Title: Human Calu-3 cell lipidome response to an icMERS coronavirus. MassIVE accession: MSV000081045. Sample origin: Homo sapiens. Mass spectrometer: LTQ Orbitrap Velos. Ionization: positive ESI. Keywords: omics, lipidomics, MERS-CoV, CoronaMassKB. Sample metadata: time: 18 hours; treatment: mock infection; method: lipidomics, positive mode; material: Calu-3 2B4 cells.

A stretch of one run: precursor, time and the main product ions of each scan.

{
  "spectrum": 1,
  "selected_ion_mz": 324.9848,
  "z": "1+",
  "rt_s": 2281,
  "mz_values": [97.0552, 137.0906, 151.1621, 167.1183, 193.1315, 261.2202, 265.1573, 267.2557, 279.2421, 283.2454, 289.3618, 306.3368, 307.3063, 308.3136],
  "intensity_values": [52, 50, 53, 49, 64, 52, 94, 145, 72, 64, 139, 190, 1000, 53]
}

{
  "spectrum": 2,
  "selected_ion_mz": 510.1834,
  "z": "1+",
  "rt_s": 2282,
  "mz_values": [237.0200, 238.0285, 239.0262, 311.0512, 313.0381, 453.1003, 454.1460, 459.2280, 461.0780],
  "intensity_values": [133, 73, 134, 10, 18, 44, 21, 10, 1000]
}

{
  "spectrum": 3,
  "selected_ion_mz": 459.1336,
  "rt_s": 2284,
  "mz_values": [149.0448, 163.0605, 181.0711, 221.0844, 237.0792, 239.0948, 266.9990, 281.0510, 285.0094, 297.0462, 299.0612, 355.0696, 371.0645, 459.1352],
  "intensity_values": [30, 192, 28, 105, 1000, 25, 15, 56, 26, 11, 30, 126, 17, 18]
}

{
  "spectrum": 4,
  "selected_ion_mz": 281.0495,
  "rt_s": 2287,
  "mz_values": [135.1300, 142.1243, 151.0770, 156.1648, 163.0970, 165.1446, 179.1072, 184.1608, 193.1464, 221.1054, 245.1888, 246.1978, 263.2072, 264.1984],
  "intensity_values": [27, 24, 36, 32, 32, 32, 35, 40, 25, 47, 394, 214, 1000, 508]
}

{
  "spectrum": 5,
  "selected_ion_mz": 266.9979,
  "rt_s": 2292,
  "mz_values": [95.0851, 97.1007, 109.1008, 123.0803, 169.0855, 206.9758, 221.2285, 223.9780, 224.9785, 227.9248, 237.9209, 248.2461, 249.1445, 249.1825],
  "intensity_values": [33, 20, 39, 29, 68, 24, 14, 306, 1000, 51, 44, 72, 22, 33]
}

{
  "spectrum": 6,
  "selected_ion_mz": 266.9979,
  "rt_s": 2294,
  "mz_values": [122.9278, 135.0583, 155.0260, 168.9830, 189.1336, 207.0918, 208.1537, 209.0771, 211.0620, 221.1813, 225.1219, 231.1866, 248.1732, 249.1538],
  "intensity_values": [249, 112, 85, 112, 95, 170, 93, 165, 130, 123, 87, 274, 797, 1000]
}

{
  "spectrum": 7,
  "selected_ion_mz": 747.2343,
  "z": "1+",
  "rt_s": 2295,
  "mz_values": [183.9588, 185.0100, 390.3525, 463.2184, 605.7120, 606.6647, 649.6199, 662.1918, 687.5991, 688.8676, 703.2742, 728.7315, 729.6370, 730.5556],
  "intensity_values": [1000, 88, 118, 83, 42, 53, 90, 77, 92, 73, 94, 81, 192, 58]
}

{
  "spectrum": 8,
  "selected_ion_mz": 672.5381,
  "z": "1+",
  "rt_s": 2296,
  "mz_values": [363.2928, 475.3959, 476.4494, 500.4337, 501.4626, 518.3797, 527.6527, 560.4236, 561.4465, 597.5690, 612.5640, 613.6287, 617.3772, 657.6118],
  "intensity_values": [41, 542, 35, 44, 102, 24, 26, 1000, 30, 25, 287, 61, 26, 36]
}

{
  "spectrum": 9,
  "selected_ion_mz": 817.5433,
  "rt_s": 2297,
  "mz_values": [219.0938, 459.3065, 479.2499, 507.3509, 538.4048, 574.9277, 576.2819, 632.2805, 633.3379, 687.0079, 688.3552, 799.2312, 800.1181],
  "intensity_values": [86, 18, 17, 23, 12, 26, 820, 1000, 13, 12, 167, 16, 20]
}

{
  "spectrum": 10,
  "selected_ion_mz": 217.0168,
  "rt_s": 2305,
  "mz_values": [111.0547, 115.1320, 116.9849, 128.9908, 133.0808, 155.0439, 157.0026, 157.9939, 161.1588, 173.0262, 175.0153, 176.0259, 199.0578, 199.8706],
  "intensity_values": [85, 56, 33, 69, 35, 327, 1000, 75, 151, 652, 114, 122, 662, 58]
}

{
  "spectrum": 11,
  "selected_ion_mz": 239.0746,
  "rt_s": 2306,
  "mz_values": [122.9650, 132.9997, 138.0511, 151.0947, 164.1529, 179.0891, 181.0955, 182.1276, 193.1816, 196.1328, 197.0414, 203.1012, 221.1492, 222.2382],
  "intensity_values": [83, 152, 80, 91, 67, 130, 69, 250, 171, 179, 241, 105, 1000, 161]
}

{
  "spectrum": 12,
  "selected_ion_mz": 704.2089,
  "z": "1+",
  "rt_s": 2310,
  "mz_values": [184.0453, 357.1357, 371.1715, 372.1249, 373.2292, 429.1755, 430.2361, 431.0986, 445.1190, 446.2472, 447.1828, 669.1066, 685.7396, 686.6287],
  "intensity_values": [633, 171, 223, 186, 305, 233, 185, 542, 335, 233, 818, 1000, 219, 292]
}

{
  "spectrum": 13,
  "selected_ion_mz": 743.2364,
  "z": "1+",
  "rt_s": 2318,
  "mz_values": [183.9869, 598.4349, 619.5079, 657.9835, 670.9225, 681.9477, 682.9764, 683.6256, 684.5945, 685.4629, 699.7226, 700.5502, 724.6068, 725.6639],
  "intensity_values": [477, 221, 255, 212, 200, 239, 403, 1000, 352, 505, 374, 441, 680, 829]
}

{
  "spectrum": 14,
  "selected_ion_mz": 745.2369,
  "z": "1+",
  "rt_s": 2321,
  "mz_values": [183.9753, 504.3593, 621.6534, 660.3618, 685.3398, 686.7412, 687.6666, 690.4407, 709.9155, 716.5155, 717.2618, 727.0256, 727.8265, 732.5342],
  "intensity_values": [1000, 111, 150, 281, 264, 206, 247, 125, 113, 118, 112, 250, 350, 112]
}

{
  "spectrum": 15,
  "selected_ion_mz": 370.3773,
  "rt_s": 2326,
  "mz_values": [104.9921, 116.9676, 118.9836, 128.9532, 159.0138, 192.8967, 195.0357, 268.9495, 282.3160, 300.3259, 310.9967, 329.0069, 352.3567, 353.0430],
  "intensity_values": [18, 117, 20, 32, 22, 29, 1000, 68, 19, 77, 75, 114, 106, 41]
}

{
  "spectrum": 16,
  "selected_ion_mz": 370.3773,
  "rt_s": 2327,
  "mz_values": [195.0369, 282.3352, 295.0606, 296.1794, 300.2905, 311.1185, 314.3310, 324.3847, 325.3598, 328.9122, 352.3537, 353.2995, 355.1411, 370.3741],
  "intensity_values": [193, 123, 100, 59, 384, 91, 87, 58, 119, 580, 1000, 312, 189, 448]
}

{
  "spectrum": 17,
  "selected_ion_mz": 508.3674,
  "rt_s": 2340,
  "mz_values": [223.0201, 237.0482, 279.1572, 314.3302, 453.2165, 459.1264, 490.5322, 491.4938],
  "intensity_values": [22, 83, 19, 1000, 123, 259, 58, 71]
}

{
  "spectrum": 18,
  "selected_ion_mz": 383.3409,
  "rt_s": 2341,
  "mz_values": [215.1368, 243.2599, 251.1458, 253.1607, 267.1154, 295.2163, 309.2527, 311.3257, 323.2763, 324.2072, 327.2461, 347.3047, 365.3394, 366.3057],
  "intensity_values": [79, 74, 91, 94, 71, 78, 110, 225, 306, 109, 114, 92, 1000, 190]
}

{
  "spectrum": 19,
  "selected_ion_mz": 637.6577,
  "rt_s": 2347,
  "mz_values": [128.9540, 337.0247, 393.0856, 469.1165, 525.1789, 581.2418],
  "intensity_values": [13, 17, 90, 15, 266, 1000]
}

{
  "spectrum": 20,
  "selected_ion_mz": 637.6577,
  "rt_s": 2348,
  "mz_values": [312.3055, 326.3427, 525.2538, 526.2314, 577.7817, 581.3132, 582.3317, 619.5782, 620.5427, 629.2755],
  "intensity_values": [78, 360, 29, 19, 16, 1000, 208, 32, 11, 17]
}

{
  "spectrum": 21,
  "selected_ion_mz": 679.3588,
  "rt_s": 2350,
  "mz_values": [184.0771, 262.1898, 406.3601, 537.3666, 594.0076, 595.0571, 618.6274, 619.5828, 621.6458, 623.5173, 643.4990, 658.2661, 661.5418, 662.5389],
  "intensity_values": [389, 151, 121, 124, 140, 171, 175, 216, 243, 264, 160, 132, 850, 1000]
}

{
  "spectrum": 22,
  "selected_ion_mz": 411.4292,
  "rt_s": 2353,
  "mz_values": [100.0756, 123.1372, 216.9475, 267.0898, 298.3459, 326.9385, 337.2223, 345.3503, 351.2440, 355.2726, 369.2146, 376.3903, 393.3210, 394.2875],
  "intensity_values": [105, 78, 789, 111, 142, 131, 77, 122, 290, 94, 80, 80, 1000, 380]
}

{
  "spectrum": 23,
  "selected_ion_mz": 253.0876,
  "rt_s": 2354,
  "mz_values": [59.0582, 136.9776, 138.1324, 169.0025, 189.0834, 193.0421, 194.9812, 196.1293, 197.1334, 207.1801, 211.0179, 217.2205, 235.1396, 236.2200],
  "intensity_values": [138, 39, 153, 58, 66, 382, 321, 154, 49, 46, 447, 112, 1000, 180]
}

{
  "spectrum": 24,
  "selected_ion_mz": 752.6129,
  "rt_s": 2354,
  "mz_values": [120.0066, 171.1376, 184.0729, 185.0756, 227.2001, 283.2625, 307.0538, 420.3489, 468.2696, 501.5509, 626.0594, 629.9671, 685.2892, 726.4168],
  "intensity_values": [36, 979, 327, 38, 63, 1000, 33, 33, 38, 32, 32, 36, 38, 34]
}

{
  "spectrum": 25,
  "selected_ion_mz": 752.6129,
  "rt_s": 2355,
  "mz_values": [171.1351, 184.0345, 283.2585, 284.3519, 392.3571, 441.4768, 651.9991, 653.4528, 693.4874, 694.7615, 709.6653, 717.5478, 734.6746, 735.7083],
  "intensity_values": [174, 97, 1000, 86, 134, 850, 56, 59, 61, 57, 89, 80, 90, 154]
}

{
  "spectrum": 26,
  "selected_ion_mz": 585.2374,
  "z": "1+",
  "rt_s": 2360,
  "mz_values": [211.0677, 339.9624, 371.4006, 445.3901, 472.5560, 473.5116, 499.7986, 525.3719, 527.6285, 529.3999, 565.6805, 566.6732, 568.0749, 568.7531],
  "intensity_values": [281, 237, 14, 20, 38, 13, 10, 20, 12, 10, 17, 72, 1000, 19]
}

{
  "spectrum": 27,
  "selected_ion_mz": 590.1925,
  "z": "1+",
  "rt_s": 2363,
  "mz_values": [502.1241, 505.0485, 527.5998, 529.8149, 530.7195, 531.6122, 532.6154, 546.0881, 548.8381, 554.5812, 571.5737, 572.5356, 573.4435, 581.7036],
  "intensity_values": [107, 138, 62, 76, 155, 124, 116, 88, 60, 92, 474, 590, 1000, 82]
}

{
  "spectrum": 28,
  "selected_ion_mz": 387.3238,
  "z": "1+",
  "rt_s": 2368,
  "mz_values": [173.0694, 201.0775, 201.9042, 203.1727, 219.0890, 229.2119, 331.1589, 369.3983, 370.4118],
  "intensity_values": [92, 1000, 19, 13, 71, 10, 37, 56, 16]
}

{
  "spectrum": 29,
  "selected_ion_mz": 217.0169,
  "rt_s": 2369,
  "mz_values": [107.0131, 111.0948, 115.0429, 133.0950, 155.0914, 157.1145, 158.0259, 161.0610, 173.0412, 175.0549, 175.9757, 188.9790, 194.0295, 199.0648],
  "intensity_values": [33, 109, 73, 45, 667, 1000, 33, 86, 489, 166, 158, 45, 38, 609]
}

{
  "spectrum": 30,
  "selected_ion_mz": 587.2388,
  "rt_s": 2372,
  "mz_values": [95.0855, 109.1009, 119.8899, 128.9526, 140.1431, 225.2863, 279.9668, 328.7136, 341.9998, 353.2811, 409.6746, 474.4282, 527.3442, 573.0150],
  "intensity_values": [725, 440, 285, 480, 1000, 293, 282, 307, 698, 338, 335, 517, 399, 296]
}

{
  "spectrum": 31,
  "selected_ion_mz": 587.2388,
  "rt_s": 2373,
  "mz_values": [211.1880, 212.2455, 213.2676, 340.1389, 342.0776, 447.4778, 448.5312, 474.4936, 475.4863, 502.3351, 527.5186, 529.4181, 568.8271, 570.0580],
  "intensity_values": [145, 31, 29, 37, 96, 81, 53, 147, 41, 37, 69, 69, 109, 1000]
}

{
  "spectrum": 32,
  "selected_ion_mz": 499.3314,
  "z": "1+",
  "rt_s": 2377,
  "mz_values": [387.2078, 443.2697, 499.3325],
  "intensity_values": [140, 1000, 149]
}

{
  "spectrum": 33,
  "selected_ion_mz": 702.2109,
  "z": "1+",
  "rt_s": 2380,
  "mz_values": [184.0579, 297.1079, 339.3968, 355.0699, 364.2186, 371.0910, 429.1670, 445.0541, 617.7527, 643.5751, 667.2095, 683.5749, 684.6614, 685.6398],
  "intensity_values": [217, 220, 423, 363, 407, 645, 889, 1000, 203, 550, 699, 307, 405, 298]
}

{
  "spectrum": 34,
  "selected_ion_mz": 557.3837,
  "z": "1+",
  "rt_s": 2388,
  "mz_values": [389.1852, 425.3835, 427.0179, 472.2987, 473.3735, 475.2639, 483.3403, 497.2065, 499.2664, 521.4126, 522.4810, 538.5855, 539.5031, 540.4884],
  "intensity_values": [83, 122, 84, 191, 101, 78, 98, 265, 225, 96, 101, 233, 1000, 526]
}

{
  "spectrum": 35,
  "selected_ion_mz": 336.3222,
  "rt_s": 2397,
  "mz_values": [84.0018, 164.1899, 261.2865, 264.1164, 276.1510, 277.1857, 278.2188, 279.2505, 294.1970, 300.3520, 318.2492, 319.3218, 321.3798, 336.3174],
  "intensity_values": [190, 46, 48, 38, 42, 76, 46, 39, 40, 48, 268, 186, 152, 1000]
}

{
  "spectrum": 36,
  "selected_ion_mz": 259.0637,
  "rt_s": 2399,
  "mz_values": [103.9812, 114.9132, 156.9594, 185.1034, 205.8882, 208.9270, 217.0177, 232.1291, 241.1592, 259.0646],
  "intensity_values": [19, 55, 72, 19, 20, 24, 98, 20, 26, 1000]
}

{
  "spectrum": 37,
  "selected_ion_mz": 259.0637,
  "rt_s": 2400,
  "mz_values": [132.9823, 137.0304, 144.9740, 146.9333, 156.9452, 194.1432, 199.1283, 203.0467, 214.2144, 217.0392, 228.9744, 240.1786, 241.0493, 242.1557],
  "intensity_values": [153, 124, 188, 73, 134, 84, 310, 147, 82, 1000, 134, 160, 962, 167]
}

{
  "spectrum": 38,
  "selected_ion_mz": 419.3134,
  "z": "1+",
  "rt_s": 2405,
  "mz_values": [71.0408, 85.0290, 113.1011, 127.0277, 141.0367, 148.9518, 166.9442, 261.0775, 275.1280, 289.1603, 293.1177, 363.2314, 401.4182, 402.3689],
  "intensity_values": [84, 203, 15, 692, 28, 254, 16, 46, 1000, 39, 431, 12, 51, 11]
}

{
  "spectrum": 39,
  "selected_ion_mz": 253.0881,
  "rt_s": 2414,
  "mz_values": [58.9993, 138.1311, 150.9639, 176.9845, 178.1299, 192.9308, 194.9866, 196.1523, 207.2382, 211.0577, 217.1273, 225.1276, 235.1457, 236.1936],
  "intensity_values": [343, 114, 69, 56, 60, 468, 662, 189, 98, 511, 142, 51, 1000, 127]
}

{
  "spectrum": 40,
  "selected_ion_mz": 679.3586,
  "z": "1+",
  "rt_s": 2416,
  "mz_values": [344.9718, 367.3171, 540.5545, 580.0966, 591.5615, 593.6506, 619.5244, 620.6687, 621.5957, 623.4967, 635.2146, 643.5295, 661.4762, 662.5768],
  "intensity_values": [118, 81, 88, 83, 103, 124, 232, 125, 236, 333, 97, 108, 1000, 701]
}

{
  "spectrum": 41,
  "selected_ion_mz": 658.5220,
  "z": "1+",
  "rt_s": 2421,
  "mz_values": [138.0086, 363.2599, 475.4353, 504.4179, 546.4801, 547.3563, 599.5457, 630.6196, 640.5167, 641.5468, 643.6024],
  "intensity_values": [50, 34, 575, 20, 1000, 11, 11, 108, 14, 16, 15]
}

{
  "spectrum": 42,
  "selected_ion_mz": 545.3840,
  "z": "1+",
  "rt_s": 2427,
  "mz_values": [403.2966, 461.2982, 469.3795, 483.3795, 484.4449, 485.4706, 487.5449, 489.4113, 500.4065, 502.1993, 509.1849, 526.6097, 527.5198, 528.4949],
  "intensity_values": [65, 100, 68, 67, 74, 168, 229, 216, 100, 104, 92, 221, 1000, 174]
}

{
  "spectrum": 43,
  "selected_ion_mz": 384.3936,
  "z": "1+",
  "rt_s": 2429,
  "mz_values": [103.0826, 154.1942, 175.0758, 182.2107, 255.2740, 310.2862, 323.3540, 324.2485, 326.2801, 328.3140, 337.3216, 348.2886, 366.3172, 367.3665],
  "intensity_values": [258, 60, 89, 55, 79, 75, 1000, 160, 83, 57, 166, 71, 851, 350]
}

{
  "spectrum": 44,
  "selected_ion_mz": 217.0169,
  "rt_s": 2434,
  "mz_values": [108.9872, 110.9598, 114.1472, 115.0767, 121.1427, 129.0170, 147.1258, 154.9964, 157.0048, 173.0276, 174.0158, 174.9556, 175.9215, 199.0905],
  "intensity_values": [33, 37, 113, 51, 37, 71, 43, 411, 1000, 459, 37, 63, 163, 688]
}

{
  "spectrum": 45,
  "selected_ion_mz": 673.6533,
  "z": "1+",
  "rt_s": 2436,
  "mz_values": [104.1056, 184.0728, 193.0098, 262.2726, 348.3233, 364.9980, 374.7365, 455.4879, 529.3615, 588.4254],
  "intensity_values": [63, 665, 43, 50, 1000, 49, 41, 45, 161, 85]
}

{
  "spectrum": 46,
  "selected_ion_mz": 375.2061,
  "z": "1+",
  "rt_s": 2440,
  "mz_values": [263.0582, 275.2881, 293.1224, 319.0954, 320.1727, 357.3480, 358.3260],
  "intensity_values": [27, 11, 17, 1000, 87, 109, 15]
}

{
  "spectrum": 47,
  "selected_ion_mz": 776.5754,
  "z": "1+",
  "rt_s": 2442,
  "mz_values": [183.9907, 451.2089, 504.2810, 512.3563, 577.6961, 591.7053, 614.5641, 691.5721, 742.9210, 758.6358, 759.4951],
  "intensity_values": [1000, 11, 11, 11, 47, 165, 21, 22, 10, 541, 20]
}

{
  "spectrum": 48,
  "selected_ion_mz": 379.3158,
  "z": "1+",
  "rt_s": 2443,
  "mz_values": [109.1267, 111.0676, 123.0630, 193.1773, 207.1126, 235.2169, 253.2304, 265.2027, 291.2888, 323.3891, 343.3418, 361.3544, 362.4027, 370.7699],
  "intensity_values": [76, 51, 80, 57, 56, 61, 72, 73, 74, 54, 125, 1000, 56, 68]
}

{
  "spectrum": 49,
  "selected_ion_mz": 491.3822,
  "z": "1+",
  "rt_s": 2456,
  "mz_values": [171.1125, 239.1449, 253.2985, 403.0268, 406.2501, 419.4517, 431.4760, 435.3499, 445.5415, 449.4164, 455.5517, 473.4232, 474.4042, 483.0919],
  "intensity_values": [39, 53, 50, 201, 40, 101, 102, 36, 51, 46, 68, 1000, 178, 79]
}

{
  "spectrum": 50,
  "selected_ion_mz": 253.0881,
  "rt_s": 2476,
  "mz_values": [109.1313, 138.0978, 151.0848, 169.0730, 175.0681, 193.0304, 195.0723, 196.1244, 207.2582, 210.9538, 217.1687, 225.2493, 235.1783, 236.2964],
  "intensity_values": [83, 58, 57, 67, 64, 344, 401, 211, 131, 380, 177, 50, 1000, 109]
}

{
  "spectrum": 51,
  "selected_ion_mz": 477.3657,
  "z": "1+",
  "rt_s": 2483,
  "mz_values": [349.2476, 351.2464, 375.3476, 392.1057, 393.1779, 403.8167, 417.3024, 419.3997, 421.3696, 431.3751, 441.4770, 459.4285, 460.3662, 468.7104],
  "intensity_values": [31, 37, 39, 33, 54, 49, 64, 97, 53, 49, 75, 1000, 346, 33]
}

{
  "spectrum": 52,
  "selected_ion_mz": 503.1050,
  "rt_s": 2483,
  "mz_values": [147.0654, 149.0446, 221.0838, 281.0505, 299.0608, 307.1090, 326.9655, 335.1401, 341.0175, 344.9753, 363.1712, 391.2023, 415.0363, 447.2650],
  "intensity_values": [77, 193, 54, 207, 120, 65, 77, 83, 51, 71, 293, 1000, 197, 619]
}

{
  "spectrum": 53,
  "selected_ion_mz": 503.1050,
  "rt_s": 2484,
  "mz_values": [221.0078, 281.0663, 298.9809, 341.0316, 391.2299, 415.0491, 447.3036, 485.4460, 486.4778],
  "intensity_values": [21, 148, 33, 18, 111, 101, 1000, 45, 13]
}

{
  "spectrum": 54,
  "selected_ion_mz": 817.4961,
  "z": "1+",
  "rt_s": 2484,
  "mz_values": [120.9659, 184.0728, 185.0792, 195.0020, 313.2729, 335.2552, 385.2728, 407.2548, 425.2678, 433.2314, 479.2213, 487.2217, 505.2312, 520.6964],
  "intensity_values": [265, 373, 29, 86, 678, 31, 440, 588, 42, 380, 25, 43, 1000, 22]
}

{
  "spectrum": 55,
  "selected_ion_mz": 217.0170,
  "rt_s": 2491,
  "mz_values": [111.0695, 114.1111, 129.0644, 130.0140, 140.8998, 155.0147, 157.0394, 157.9619, 161.1425, 173.1186, 175.0382, 176.0349, 199.1248, 200.1013],
  "intensity_values": [83, 38, 41, 69, 38, 614, 1000, 58, 65, 770, 122, 132, 782, 39]
}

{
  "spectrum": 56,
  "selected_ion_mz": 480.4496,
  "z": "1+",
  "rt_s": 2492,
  "mz_values": [140.0476, 394.9414, 406.4821, 408.4646, 420.3963, 421.3480, 422.3763, 423.2784, 424.4616, 435.4674, 443.8648, 445.2881, 462.4315, 463.3646],
  "intensity_values": [62, 101, 91, 68, 74, 113, 144, 78, 59, 112, 67, 61, 1000, 692]
}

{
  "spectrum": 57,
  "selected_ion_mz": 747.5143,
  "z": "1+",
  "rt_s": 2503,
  "mz_values": [91.0533, 117.0700, 119.0864, 124.9372, 124.9990, 129.0689, 142.9473, 184.0730, 185.0769, 266.2835, 463.2182, 465.2348, 624.4979, 661.3383],
  "intensity_values": [29, 24, 25, 34, 40, 26, 22, 1000, 127, 33, 136, 66, 27, 25]
}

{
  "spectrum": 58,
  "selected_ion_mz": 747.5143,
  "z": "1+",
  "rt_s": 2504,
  "mz_values": [184.0768, 311.2625, 339.3936, 364.3802, 365.3652, 383.4091, 384.3934, 606.5858, 623.7756, 649.7130, 687.6072, 689.5806, 729.5618, 730.6988],
  "intensity_values": [710, 316, 573, 1000, 740, 449, 828, 914, 252, 443, 207, 253, 973, 181]
}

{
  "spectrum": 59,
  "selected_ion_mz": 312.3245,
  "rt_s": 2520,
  "mz_values": [166.1917, 177.1566, 202.1436, 227.0348, 237.2466, 238.1521, 252.2702, 253.1987, 257.2756, 276.2938, 284.2658, 294.2755, 295.2765, 296.3185],
  "intensity_values": [91, 66, 67, 142, 71, 185, 138, 66, 122, 114, 80, 1000, 318, 100]
}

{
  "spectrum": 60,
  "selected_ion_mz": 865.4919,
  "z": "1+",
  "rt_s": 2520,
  "mz_values": [124.9372, 142.9478, 176.9920, 198.9740, 327.2285, 339.2884, 373.2109, 463.2188, 481.2289, 509.2025, 527.2133, 537.2556, 583.2394, 865.4935],
  "intensity_values": [156, 73, 85, 70, 10, 14, 47, 343, 326, 510, 386, 46, 36, 1000]
}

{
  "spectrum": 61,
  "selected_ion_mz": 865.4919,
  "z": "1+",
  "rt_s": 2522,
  "mz_values": [463.2693, 464.2890, 481.3384, 509.2841, 510.2810, 527.2134, 561.3325, 847.6262, 848.6277],
  "intensity_values": [478, 83, 25, 1000, 212, 55, 14, 57, 17]
}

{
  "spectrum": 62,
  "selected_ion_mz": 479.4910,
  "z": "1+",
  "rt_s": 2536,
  "mz_values": [140.0554, 141.1328, 388.1657, 404.6772, 406.4278, 407.6630, 419.2758, 421.3786, 433.3889, 434.3693, 437.4677, 443.4915, 461.4706, 462.4452],
  "intensity_values": [1000, 37, 36, 19, 25, 17, 57, 24, 30, 185, 20, 43, 333, 128]
}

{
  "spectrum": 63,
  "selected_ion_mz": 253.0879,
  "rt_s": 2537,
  "mz_values": [59.0173, 138.1017, 139.1299, 151.0070, 153.0758, 155.1420, 168.9128, 175.0686, 193.0275, 195.1196, 196.1732, 210.9698, 217.2442, 235.1772],
  "intensity_values": [240, 75, 46, 57, 38, 56, 120, 82, 457, 707, 308, 729, 119, 1000]
}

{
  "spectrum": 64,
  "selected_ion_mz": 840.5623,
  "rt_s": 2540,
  "mz_values": [207.9619, 437.2928, 463.4374, 510.4226, 633.7589, 641.6955, 655.6862, 753.8013, 755.5231, 780.7336, 781.6569, 782.4800, 806.7402, 822.7075],
  "intensity_values": [176, 119, 112, 127, 112, 102, 1000, 165, 132, 107, 244, 126, 152, 288]
}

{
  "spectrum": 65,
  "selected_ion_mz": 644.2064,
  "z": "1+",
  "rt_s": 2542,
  "mz_values": [223.0165, 224.9514, 355.0941, 356.0798, 357.0768, 371.1125, 372.0773, 373.0659, 445.1443, 446.2466, 447.1314, 594.3054, 595.1854, 609.2408],
  "intensity_values": [131, 79, 204, 145, 344, 246, 192, 420, 83, 98, 311, 200, 1000, 195]
}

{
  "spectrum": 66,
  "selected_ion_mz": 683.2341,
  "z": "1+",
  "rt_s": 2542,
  "mz_values": [184.0730, 252.2680, 253.2716, 264.2681, 265.2715, 266.2737, 282.2785, 283.2816, 341.0170, 355.0678, 359.0272, 503.5012, 505.5188, 521.5087],
  "intensity_values": [81, 107, 106, 1000, 837, 96, 99, 79, 66, 57, 51, 53, 61, 63]
}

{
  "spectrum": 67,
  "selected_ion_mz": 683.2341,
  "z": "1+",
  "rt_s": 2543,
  "mz_values": [264.1913, 265.2075, 266.2872, 429.1053, 502.5423, 503.5279, 504.6169, 505.5776, 520.6385, 521.5571, 522.6044, 665.7349, 666.7152, 667.6331],
  "intensity_values": [494, 455, 57, 272, 224, 1000, 222, 107, 73, 336, 97, 64, 122, 203]
}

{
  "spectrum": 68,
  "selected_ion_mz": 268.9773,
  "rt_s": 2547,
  "mz_values": [123.0547, 127.0625, 137.1563, 149.1697, 163.1528, 170.1685, 186.9692, 209.1120, 211.1246, 224.2180, 233.1838, 250.2886, 251.2209, 252.2398],
  "intensity_values": [54, 34, 42, 31, 47, 28, 201, 66, 42, 27, 417, 49, 1000, 297]
}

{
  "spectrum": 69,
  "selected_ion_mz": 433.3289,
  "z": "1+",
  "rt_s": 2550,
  "mz_values": [83.1153, 99.0733, 127.0348, 141.0617, 148.9446, 167.0545, 275.1386, 287.0054, 288.0431, 289.1280, 293.1552, 307.1741, 321.0048, 415.4117],
  "intensity_values": [17, 211, 703, 753, 112, 23, 787, 21, 31, 1000, 254, 222, 20, 35]
}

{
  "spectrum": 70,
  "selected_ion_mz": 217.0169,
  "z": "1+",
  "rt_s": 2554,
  "mz_values": [110.9932, 114.0303, 128.9852, 135.1633, 139.1450, 154.9946, 157.0704, 158.0849, 161.1031, 172.9979, 175.1378, 189.1258, 199.1230, 200.2399],
  "intensity_values": [37, 34, 100, 50, 37, 697, 1000, 156, 168, 583, 183, 53, 681, 32]
}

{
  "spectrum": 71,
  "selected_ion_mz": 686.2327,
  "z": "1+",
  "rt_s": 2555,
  "mz_values": [365.2321, 429.0675, 430.2033, 431.1305, 450.2344, 523.7241, 601.2084, 626.5917, 627.6346, 628.7060, 629.5820, 667.5638, 668.5529, 669.4896],
  "intensity_values": [218, 356, 295, 755, 214, 246, 247, 592, 466, 427, 270, 605, 1000, 775]
}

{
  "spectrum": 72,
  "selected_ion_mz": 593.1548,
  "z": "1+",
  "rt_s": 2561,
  "mz_values": [104.1067, 105.1099, 109.1005, 125.0000, 184.0731, 185.0755, 326.1630, 531.3170],
  "intensity_values": [1000, 44, 11, 36, 260, 10, 13, 11]
}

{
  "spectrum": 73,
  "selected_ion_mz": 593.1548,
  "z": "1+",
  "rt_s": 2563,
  "mz_values": [326.2933, 355.0540, 371.2052, 465.2899, 531.4840, 532.4004, 533.5610, 534.9563, 535.6427, 557.4700, 558.4172, 574.5864, 575.5250, 585.0067],
  "intensity_values": [122, 897, 115, 80, 136, 84, 198, 102, 214, 143, 132, 372, 1000, 98]
}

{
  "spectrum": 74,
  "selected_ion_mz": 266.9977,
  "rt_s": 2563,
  "mz_values": [95.0852, 109.0640, 109.1011, 121.1013, 123.0809, 169.0857, 223.9781, 224.9787, 227.9256, 237.9207, 248.2451, 249.1624, 250.9681, 267.0014],
  "intensity_values": [33, 20, 35, 21, 37, 59, 287, 1000, 43, 41, 56, 27, 31, 675]
}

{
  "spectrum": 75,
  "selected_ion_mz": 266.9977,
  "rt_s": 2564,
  "mz_values": [109.0361, 122.9538, 150.0983, 151.1288, 165.1348, 169.2177, 207.1426, 208.0376, 209.1726, 211.0620, 231.1202, 248.2101, 249.1685, 250.0643],
  "intensity_values": [77, 177, 73, 80, 80, 159, 112, 70, 110, 102, 253, 517, 1000, 90]
}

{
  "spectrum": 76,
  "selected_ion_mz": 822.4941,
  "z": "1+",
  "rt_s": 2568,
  "mz_values": [164.0065, 219.1741, 325.1517, 368.1576, 369.1608, 386.1681, 387.1715, 586.3240, 587.3274, 602.3511, 604.3347, 605.3376, 767.4420, 822.5006],
  "intensity_values": [232, 357, 156, 672, 349, 419, 244, 465, 1000, 177, 225, 422, 277, 210]
}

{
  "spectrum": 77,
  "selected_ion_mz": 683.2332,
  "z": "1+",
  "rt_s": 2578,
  "mz_values": [364.4466, 365.3988, 489.3022, 502.7650, 512.2610, 623.5097, 624.7198, 625.5894, 627.1669, 629.3252, 647.4758, 665.4567, 666.4697, 667.7877],
  "intensity_values": [384, 314, 229, 230, 125, 231, 205, 183, 151, 160, 226, 1000, 284, 138]
}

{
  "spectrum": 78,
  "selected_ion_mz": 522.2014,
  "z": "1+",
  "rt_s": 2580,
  "mz_values": [236.9898, 251.0344, 311.1434, 459.1124, 462.4304, 473.1747, 504.4474, 505.4126],
  "intensity_values": [197, 59, 16, 1000, 11, 112, 92, 21]
}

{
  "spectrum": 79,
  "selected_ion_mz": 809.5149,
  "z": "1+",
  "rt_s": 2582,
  "mz_values": [113.8872, 125.0004, 128.9535, 146.9819, 167.9799, 184.0730, 185.0766, 185.9912, 409.8746, 460.5096, 463.4836, 527.4492, 624.5052, 757.7874],
  "intensity_values": [30, 32, 37, 39, 74, 1000, 74, 55, 29, 30, 36, 36, 49, 30]
}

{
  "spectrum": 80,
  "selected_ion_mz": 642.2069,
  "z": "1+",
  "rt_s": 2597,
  "mz_values": [223.0618, 283.2993, 355.0515, 371.0471, 445.1229, 577.0559, 582.4403, 584.6157, 592.5590, 593.2648, 607.1271, 623.6095, 624.5975, 625.5612],
  "intensity_values": [151, 64, 828, 711, 410, 76, 96, 95, 199, 1000, 449, 169, 365, 295]
}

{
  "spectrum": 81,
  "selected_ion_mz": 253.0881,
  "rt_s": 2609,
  "mz_values": [59.0083, 137.1694, 138.0698, 151.0288, 168.9350, 177.1541, 178.1869, 192.9402, 195.0162, 196.0931, 210.9756, 217.1548, 235.1155, 236.1492],
  "intensity_values": [265, 57, 93, 142, 56, 75, 70, 340, 733, 277, 493, 207, 1000, 173]
}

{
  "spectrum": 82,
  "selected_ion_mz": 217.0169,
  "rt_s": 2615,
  "mz_values": [110.9975, 115.1259, 116.0147, 155.0907, 155.9665, 157.0723, 157.9990, 161.0493, 173.0775, 175.1391, 176.0706, 177.0724, 199.1976, 200.1400],
  "intensity_values": [120, 45, 36, 718, 33, 1000, 188, 54, 654, 111, 171, 50, 479, 58]
}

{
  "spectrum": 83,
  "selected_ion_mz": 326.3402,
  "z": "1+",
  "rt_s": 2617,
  "mz_values": [175.0740, 238.2467, 239.1848, 242.2653, 250.9771, 251.9830, 266.1718, 267.1024, 268.1778, 280.1790, 284.2534, 290.3566, 308.3754, 309.3319],
  "intensity_values": [285, 185, 116, 121, 984, 122, 299, 571, 171, 134, 191, 135, 1000, 639]
}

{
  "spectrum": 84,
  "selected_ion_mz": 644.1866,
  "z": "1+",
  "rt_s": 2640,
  "mz_values": [373.2522, 459.4944, 559.4567, 566.5291, 584.5210, 586.7542, 588.0695, 593.9359, 594.9896, 608.6315, 625.7791, 626.6788, 627.6181, 635.7837],
  "intensity_values": [420, 432, 191, 201, 346, 321, 193, 258, 405, 300, 480, 1000, 802, 284]
}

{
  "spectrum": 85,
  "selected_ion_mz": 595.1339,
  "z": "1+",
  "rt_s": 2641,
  "mz_values": [401.1714, 403.1271, 491.0473, 534.5434, 535.5160, 536.5586, 537.4526, 559.5856, 560.5571, 563.1265, 576.7141, 577.6555, 578.7579, 586.6818],
  "intensity_values": [116, 169, 169, 130, 310, 191, 280, 220, 181, 130, 725, 1000, 175, 177]
}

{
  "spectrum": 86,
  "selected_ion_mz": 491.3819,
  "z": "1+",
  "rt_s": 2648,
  "mz_values": [154.9546, 375.4350, 403.3831, 409.1946, 417.4629, 431.4564, 433.4085, 435.4256, 446.4649, 449.6632, 455.2605, 473.4861, 474.4429, 483.4706],
  "intensity_values": [171, 55, 74, 55, 119, 242, 90, 130, 73, 76, 115, 1000, 245, 115]
}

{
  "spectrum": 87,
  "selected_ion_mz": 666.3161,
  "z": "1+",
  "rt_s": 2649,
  "mz_values": [309.2962, 445.2270, 487.1042, 504.6936, 505.3585, 546.2504, 547.2064, 551.5485, 606.5351, 610.4085, 621.3795, 647.6816, 648.8051, 649.4946],
  "intensity_values": [378, 156, 187, 269, 299, 235, 622, 147, 211, 205, 333, 253, 1000, 568]
}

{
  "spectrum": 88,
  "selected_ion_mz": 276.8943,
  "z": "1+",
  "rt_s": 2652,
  "mz_values": [165.1153, 177.1438, 199.1056, 203.0733, 217.1755, 218.0022, 219.2235, 221.1290, 231.2406, 235.1714, 241.2051, 249.2509, 259.1523, 260.2328],
  "intensity_values": [128, 124, 89, 221, 401, 158, 268, 290, 301, 133, 221, 215, 1000, 84]
}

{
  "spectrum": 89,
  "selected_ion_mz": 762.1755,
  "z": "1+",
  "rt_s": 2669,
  "mz_values": [183.9955, 184.9579, 577.6390, 621.7150, 623.0084, 701.5827, 703.6900, 711.1627, 719.6368, 726.2365, 727.2053, 743.6932, 744.6293, 753.7942],
  "intensity_values": [638, 111, 122, 48, 46, 28, 28, 294, 28, 101, 799, 67, 1000, 31]
}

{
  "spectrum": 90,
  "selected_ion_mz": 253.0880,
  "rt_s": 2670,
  "mz_values": [125.0731, 137.0877, 138.1530, 151.0955, 169.0674, 178.1402, 192.9674, 194.9258, 196.1270, 207.1862, 211.0400, 217.1862, 225.1161, 235.1598],
  "intensity_values": [47, 63, 101, 77, 81, 114, 551, 717, 251, 99, 769, 119, 65, 1000]
}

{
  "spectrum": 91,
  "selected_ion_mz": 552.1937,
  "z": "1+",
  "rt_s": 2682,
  "mz_values": [221.0857, 239.0350, 355.1279, 371.1185, 445.1718, 469.4842, 470.4082, 477.4662, 491.5596, 492.4834, 517.5419, 533.5554, 534.5428, 535.5080],
  "intensity_values": [69, 36, 68, 1000, 394, 14, 71, 22, 27, 24, 15, 65, 121, 126]
}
